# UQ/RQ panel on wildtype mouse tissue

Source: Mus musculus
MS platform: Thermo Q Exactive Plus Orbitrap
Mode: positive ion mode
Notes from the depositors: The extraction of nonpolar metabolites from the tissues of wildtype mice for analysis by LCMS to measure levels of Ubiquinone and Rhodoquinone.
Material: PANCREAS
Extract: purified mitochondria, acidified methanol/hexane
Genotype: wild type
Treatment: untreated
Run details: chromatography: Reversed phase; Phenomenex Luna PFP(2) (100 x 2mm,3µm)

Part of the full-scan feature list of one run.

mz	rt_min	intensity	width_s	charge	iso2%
786.598	2.19	1.3e6	24	-	-
830.565	2.19	5.1e5	5	-	-
790.550	2.19	1.1e6	4	-	-
796.519	2.19	2.6e5	1	-	-
814.537	2.19	1.2e5	5	-	-
644.485	2.20	1.6e5	4	1	24
809.586	2.20	7.2e5	6	-	-
667.499	2.20	6.5e5	4	1	12
799.541	2.20	1.1e5	4	-	-
856.590	2.20	8.8e4	5	1	-
811.600	2.20	1.5e6	5	1	-
785.586	2.20	1.4e6	8	-	-
766.537	2.20	1.4e6	5	1	-
804.549	2.20	1.1e6	4	1	-
756.553	2.20	5.5e5	5	-	-
922.722	2.20	3.3e5	4	1	-
774.531	2.20	3.2e5	5	1	-
603.451	2.20	1.5e5	4	-	-
835.609	2.20	1.2e5	5	-	-
800.553	2.20	1.1e5	4	1	-
626.478	2.20	8.9e4	3	-	-
797.537	2.20	1.1e5	1	-	-
802.533	2.20	1.1e6	5	1	-
833.581	2.20	1.8e5	5	-	-
797.515	2.20	1.2e5	3	-	-
780.552	2.21	6.3e6	5	1	-
810.597	2.21	3.3e6	5	-	-
784.583	2.21	3.1e6	8	-	-
782.566	2.21	2.7e6	7	1	-
806.567	2.21	1.9e6	5	1	-
808.582	2.21	1.6e6	6	-	-
790.528	2.21	1.2e6	1	-	-
787.602	2.21	5.3e5	25	-	-
838.631	2.21	3.2e5	4	-	-
834.604	2.21	2.8e5	6	-	-
831.567	2.21	2.8e5	5	-	-
757.555	2.21	2.6e5	5	-	-
839.652	2.21	1.9e5	3	-	-
798.532	2.21	1.8e5	5	-	-
826.570	2.21	1.7e5	4	1	-
